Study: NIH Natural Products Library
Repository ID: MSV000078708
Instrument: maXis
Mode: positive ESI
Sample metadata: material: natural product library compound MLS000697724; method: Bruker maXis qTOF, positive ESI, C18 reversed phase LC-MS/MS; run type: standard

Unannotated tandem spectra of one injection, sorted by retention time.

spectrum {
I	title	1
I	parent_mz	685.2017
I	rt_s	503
            Ion m/z  relative abundance
---------------------------------------
           152.8677               84.95
           179.1041               69.99
           207.0678               73.31
           231.1363               63.30
           257.7185               84.95
           283.2639               66.67
           297.2718               71.65
           311.2973               96.68
           421.1902               73.31
           493.7112               66.67
           497.2820               69.99
           519.0403               74.98
           605.8876               86.66
           606.5486               78.30
           621.4000               74.98
           635.3720               76.64
           683.4216              100.00
           683.6178               66.67
}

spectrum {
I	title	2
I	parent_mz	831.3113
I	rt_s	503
            Ion m/z  relative abundance
---------------------------------------
           188.0290               46.52
           214.1119               43.00
           259.1035               45.63
           277.0994               39.48
           320.8934               43.00
           388.1351               47.37
           391.2785               47.37
           463.2962               66.71
           477.2139               42.11
           495.2037               70.19
           496.2111               40.37
           497.1577               45.63
           589.3363              100.00
           607.3451               53.52
           608.3408               40.37
           701.4507               41.26
           719.4686               51.78
           720.4655               50.00
}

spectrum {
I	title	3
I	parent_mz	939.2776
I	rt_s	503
            Ion m/z  relative abundance
---------------------------------------
           121.0142               75.37
           170.0146               73.83
           179.0666               72.28
           226.9518              100.00
           245.0776               89.26
           276.1163               66.17
           282.1313               72.28
           313.8519               66.17
           320.8651               80.00
           358.1535               67.72
           379.9207               61.54
           432.8206               61.54
           517.8394               66.17
           651.8318               67.72
           857.6121               69.26
           859.8575               78.46
           878.7347               83.09
           899.6725               75.37
}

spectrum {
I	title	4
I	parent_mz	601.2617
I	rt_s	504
            Ion m/z  relative abundance
---------------------------------------
           158.9585               93.64
           162.9352               82.99
           184.8897               80.87
           210.9897               72.34
           226.9520              100.00
           243.9355               76.63
           282.9509              100.00
           311.3008               93.64
           333.0607               85.11
           368.2159               78.75
           402.9782               95.76
           446.4158               82.99
           463.2105               85.11
           552.3456               82.99
           553.3704               87.29
           568.2070               89.41
           599.3164               93.64
           599.4418               74.52
}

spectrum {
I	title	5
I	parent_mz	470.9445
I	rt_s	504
            Ion m/z  relative abundance
---------------------------------------
           116.0517               39.04
           117.0581                9.39
           122.0896                7.73
           128.1467               11.69
           172.1156               68.46
           172.1469               11.90
           173.1225               16.91
           174.1248                8.35
           204.0918                8.77
           286.0350               12.94
           312.3662                7.73
           318.7939               10.23
           385.1810               11.07
           388.2024               10.64
           439.3424                7.93
           454.3445                8.35
           461.0251               11.69
           469.3837              100.00
}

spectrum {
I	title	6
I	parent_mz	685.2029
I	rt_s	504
            Ion m/z  relative abundance
---------------------------------------
           105.0529               84.76
           129.9827               89.82
           158.9664               76.29
           181.0461               77.94
           200.8718               83.06
           216.0942               93.23
           250.2460               76.29
           297.2866               91.53
           340.9310              100.00
           355.1923               98.30
           359.0512               88.12
           392.7882               79.65
           400.9718               76.29
           556.6817               84.76
           597.3215               77.94
           624.7374               76.29
           682.9688               91.53
           683.3877               84.76
}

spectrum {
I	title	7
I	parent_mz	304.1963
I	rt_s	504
            Ion m/z  relative abundance
---------------------------------------
            97.1046               45.92
           128.9432               50.00
           143.1168               50.00
           146.0988               36.74
           151.9687               45.92
           212.2396              100.00
           213.2336               40.82
           237.7586               45.92
           262.1371               47.95
}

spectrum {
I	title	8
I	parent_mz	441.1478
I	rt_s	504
            Ion m/z  relative abundance
---------------------------------------
            96.9654               81.69
           135.0110               40.85
           139.0015               64.79
           198.9386               59.15
           268.1258               49.28
           289.2533               80.26
           299.1391               59.15
           315.1548               49.28
           349.7444               63.39
           361.6618               63.39
           371.1605              100.00
           373.1635               36.61
           379.9724               52.12
           414.2070               56.32
           420.2276               46.48
           438.2209               87.29
           438.3251               45.08
           439.3424               49.28
}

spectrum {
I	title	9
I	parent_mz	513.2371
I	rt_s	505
            Ion m/z  relative abundance
---------------------------------------
           116.0526               45.11
           127.0787               43.88
           149.0193               52.41
           172.1147              100.00
           223.9526               48.77
           226.9380               47.54
           262.2821               53.62
           268.2725               50.00
           276.1697               60.95
           294.2710               46.34
           336.8020               60.95
           399.4150               54.87
           445.3156               60.95
           468.3098               67.07
           485.3367               43.88
           490.3965               50.00
           510.8473               67.07
           511.3530               68.27
}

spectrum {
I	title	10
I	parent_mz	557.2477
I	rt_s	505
            Ion m/z  relative abundance
---------------------------------------
           174.1267               64.86
           181.1157               56.76
           199.0565               54.05
           214.9606               51.34
           216.9787               58.10
           280.2229               56.76
           283.2528               56.76
           306.2025               62.15
           312.3276               64.86
           473.8434               54.05
           501.4635               51.34
           511.3526               51.34
           529.0143               52.71
           546.2825               63.52
           554.8725              100.00
           555.3370               58.10
           555.4063               66.20
           555.4451               62.15
}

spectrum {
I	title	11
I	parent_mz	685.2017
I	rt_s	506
            Ion m/z  relative abundance
---------------------------------------
           213.1318               58.57
           216.9229               61.41
           250.1829               58.57
           251.0935               74.29
           253.0970               62.88
           327.0985               58.57
           371.2857               68.56
           384.1465               64.30
           430.7865               59.99
           432.3990               68.56
           575.3320               62.88
           621.3093               78.60
           634.5353               68.56
           650.9235               75.71
           682.4952               71.45
           682.9060               91.43
           683.3950              100.00
           683.4441               67.14
}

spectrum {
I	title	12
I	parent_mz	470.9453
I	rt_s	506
            Ion m/z  relative abundance
---------------------------------------
           116.0515               68.12
           118.0550               17.65
           129.9879               15.78
           135.0480               19.81
           172.1145              100.00
           173.0437               13.32
           173.1140               19.81
           200.8773               14.55
           208.0803               14.25
           228.9129               14.55
           240.7508               14.55
           268.0247               13.00
           278.1709               14.86
           286.0338               29.42
           288.0448               17.33
           290.0288               13.00
           358.0598               13.00
           469.3829               62.21
}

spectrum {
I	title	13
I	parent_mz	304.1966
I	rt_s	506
            Ion m/z  relative abundance
---------------------------------------
           109.0247                7.17
           142.1517                8.96
           167.1516                6.45
           198.1533               14.33
           201.9281               10.75
           207.1196               12.90
           212.2350              100.00
           213.2074               10.39
           213.2456               18.99
           240.2292               10.75
           247.1387                6.81
           262.1369               16.49
}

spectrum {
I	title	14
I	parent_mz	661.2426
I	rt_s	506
            Ion m/z  relative abundance
---------------------------------------
           116.0568               27.13
           161.0652               38.10
           207.0673               60.00
           225.0745              100.00
           235.0686               25.23
           243.0910               35.23
           363.9248               27.13
           376.3033               26.18
           377.1927               30.00
           383.1534               26.18
           385.3254               25.72
           435.4836               25.23
           549.3049               37.60
           550.3494               43.80
           557.5599               26.18
           601.4402               49.50
           658.4980               32.87
           659.4030               32.87
}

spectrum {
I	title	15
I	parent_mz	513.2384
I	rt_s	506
            Ion m/z  relative abundance
---------------------------------------
           105.0651               96.28
           106.9523               83.04
           107.9674               69.81
           119.0866               71.71
           122.0917               71.71
           128.9567              100.00
           137.1329               77.38
           158.9588               77.38
           166.0316               90.57
           175.9541               67.95
           184.9742               67.95
           216.7764               86.77
           243.9420               79.24
           325.8112               75.48
           371.1591               69.81
           510.3852               75.48
           511.3471               92.47
           511.3883               81.14
}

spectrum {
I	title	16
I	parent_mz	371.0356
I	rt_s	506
            Ion m/z  relative abundance
---------------------------------------
           142.1564               42.16
           184.8931               37.26
           206.1612               33.33
           207.8765               36.28
           219.0710               28.44
           253.2363               41.19
           281.0563               41.19
           282.2888               29.42
           283.2628               32.35
           320.1135               29.42
           324.3256               33.33
           326.3575               25.49
           343.1467               51.95
           368.2355               48.05
           368.4197               73.54
           368.9806               20.59
           369.2062               20.59
           369.4229              100.00
}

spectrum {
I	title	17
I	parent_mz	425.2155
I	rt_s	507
            Ion m/z  relative abundance
---------------------------------------
           135.9999               75.99
           155.0208              100.00
           195.1219               80.00
           203.8155               60.00
           206.1007               54.01
           275.9738               10.00
           291.8409               32.01
           299.1761               73.98
           328.1388               93.98
           374.6672               34.01
           385.1330               73.98
           385.1760               44.01
           408.2165               64.01
           409.1862               88.02
           422.3097               55.99
           422.6983               50.00
           423.1977               57.99
           423.3615               75.99
}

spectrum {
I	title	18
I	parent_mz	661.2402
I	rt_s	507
            Ion m/z  relative abundance
---------------------------------------
           161.0592               49.11
           207.0634               57.59
           216.1375               32.13
           225.0757               93.93
           244.1435               33.33
           252.8705               41.82
           377.1962               33.33
           439.1964               65.48
           489.3148               46.67
           495.2599               36.37
           495.3349               32.74
           549.3375               44.26
           551.3271               44.85
           601.4424              100.00
           602.4418               53.96
           658.4988               54.55
           659.4613               43.04
           659.5015               33.33
}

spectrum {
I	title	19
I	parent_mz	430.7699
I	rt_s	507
            Ion m/z  relative abundance
---------------------------------------
            96.0871               31.54
           107.9674               32.32
           129.9868                7.70
           158.9654               53.08
           162.1205               33.08
           184.8899               24.62
           189.9138               28.46
           194.8996               30.78
           226.9553               36.16
           227.0782               26.16
           269.1264               26.92
           295.0970               33.86
           311.2988              100.00
           312.2953               31.54
           313.3017               30.78
           369.1594                9.23
           371.2387               28.46
           389.1665               31.54
}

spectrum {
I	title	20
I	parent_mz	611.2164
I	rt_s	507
            Ion m/z  relative abundance
---------------------------------------
           200.8656               47.86
           200.9554              100.00
           252.8835               47.86
           263.2007               46.78
           269.8648               46.78
           283.2620               53.17
           284.2799               63.81
           286.0135               59.56
           296.2879               44.68
           340.7940               60.63
           486.3618               48.93
           524.1123               48.93
           577.3708               47.86
           579.8842               43.61
           607.4163               44.68
           608.5991               57.42
           609.3368               96.78
           609.4206               44.68
}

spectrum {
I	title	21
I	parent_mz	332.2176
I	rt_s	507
            Ion m/z  relative abundance
---------------------------------------
           119.0871               22.33
           137.1186               39.28
           140.9626                8.04
           194.0946               12.50
           240.1607               35.72
           240.2678              100.00
           241.2825               35.72
           244.0658               28.56
           254.2439               26.78
           275.0620               26.78
           275.1577               32.15
           289.1408               24.11
           300.1787               34.81
           316.1404               73.19
           319.1235               32.15
           330.1789               17.86
}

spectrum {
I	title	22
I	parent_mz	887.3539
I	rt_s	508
            Ion m/z  relative abundance
---------------------------------------
           158.9608               55.35
           226.9485               81.00
           270.9809               41.32
           279.1702               40.50
           282.9551               38.02
           300.1671               47.93
           329.1346               42.14
           330.1645               38.02
           337.8538               57.86
           352.7797               38.02
           476.9142               38.84
           590.7517               45.47
           593.4734               49.57
           775.4907               50.43
           776.5328               47.93
           824.5830               57.04
           884.6234              100.00
           885.6335               54.53
}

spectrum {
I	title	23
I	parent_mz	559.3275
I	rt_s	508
            Ion m/z  relative abundance
---------------------------------------
           158.9583               55.33
           187.0313               36.88
           201.0292               54.37
           226.9522               36.88
           266.8783               39.80
           277.0593               45.63
           281.3393               48.54
           358.1494               34.95
           385.1604               37.86
           432.3234               35.93
           439.3453               34.95
           482.3452               47.56
           492.2788               50.48
           497.4145               34.95
           542.4221               34.95
           555.8680               35.93
           557.4378              100.00
           557.5314               42.71
}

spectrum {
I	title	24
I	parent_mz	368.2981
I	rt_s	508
            Ion m/z  relative abundance
---------------------------------------
           163.0087               34.54
           197.9679               69.09
           219.2413               67.28
           259.0488               65.48
           261.1319               72.73
           273.1903              100.00
           294.0653               94.55
           295.1380               81.80
           297.3303               76.34
           324.3176               89.09
           325.3327               36.37
           349.1816               52.73
           364.0264               47.27
}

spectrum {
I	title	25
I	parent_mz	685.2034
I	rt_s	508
            Ion m/z  relative abundance
---------------------------------------
            96.0618               67.98
           215.1030               66.65
           226.9538               62.83
           251.0973               69.25
           264.1316               73.06
           295.0903               78.21
           362.8769               61.56
           440.2079              100.00
           442.2496               70.52
           455.0564               71.79
           497.2772               89.77
           544.0181               69.25
           620.1577               64.10
           671.9281               69.25
           676.6569               64.10
           681.4647               62.83
           683.4290               94.86
           683.6892               67.98
}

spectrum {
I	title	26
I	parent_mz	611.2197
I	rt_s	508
            Ion m/z  relative abundance
---------------------------------------
           135.0130               53.61
           137.1280               41.80
           147.0647               44.52
           184.8827               41.80
           215.0855               50.00
           252.8749               69.09
           283.2519               40.89
           284.2780               41.80
           298.3334               48.17
           318.0793               44.52
           318.8286               49.09
           338.7357               42.70
           355.0789               47.26
           552.3826               47.26
           579.8557               44.52
           608.3650               51.83
           609.3464              100.00
           609.4233               88.13
}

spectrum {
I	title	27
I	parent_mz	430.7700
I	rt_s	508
            Ion m/z  relative abundance
---------------------------------------
            95.0851               65.39
           104.9812               53.83
           109.1014               90.39
           133.0866               65.39
           158.8355               75.00
           158.9641              100.00
           184.8791               78.83
           208.1229               69.22
           255.0316               80.78
           270.7714               80.78
           284.1505               57.70
           311.2940               75.00
           312.2995               80.78
           313.2999               69.22
           364.2545               94.26
           401.1183               55.78
           422.8131               59.61
           429.2544               53.83
}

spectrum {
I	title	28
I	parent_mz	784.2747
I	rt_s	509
            Ion m/z  relative abundance
---------------------------------------
           106.0719               11.43
           107.0715                7.78
           120.0810                8.44
           122.0962              100.00
           123.0950                8.28
           124.0878                7.95
           139.0692                7.62
           200.9555                9.94
           226.9517               20.03
           243.9506               11.76
           275.8978                9.27
           359.8578                9.27
           412.8542                7.62
           495.2683               11.43
           551.3493                8.94
           603.0833                8.11
           606.3772                8.28
           685.4413                9.77
}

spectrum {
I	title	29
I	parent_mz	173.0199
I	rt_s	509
            Ion m/z  relative abundance
---------------------------------------
           116.0619               33.94
           118.0678               20.18
           134.0967               46.78
           144.0755               39.45
           145.0772              100.00
           147.0913               31.20
           156.0634               31.20
           156.0835               43.12
           157.0895               38.53
           157.1069               44.95
           158.0839               24.77
           159.0968               43.12
           159.1969               14.67
           160.1022               74.32
}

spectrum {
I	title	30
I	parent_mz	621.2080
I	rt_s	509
            Ion m/z  relative abundance
---------------------------------------
           107.9703               50.48
           165.0940               45.80
           197.9792               46.72
           213.0123               42.07
           245.1367               39.27
           250.1702               42.07
           282.2816               39.27
           284.7984               60.75
           340.3552               51.40
           405.0942               43.01
           410.1693               42.07
           577.3328               41.13
           604.2961               42.07
           618.4175               45.80
           619.3070               72.90
           619.4062               52.36
           619.4370              100.00
           619.4767               43.01
}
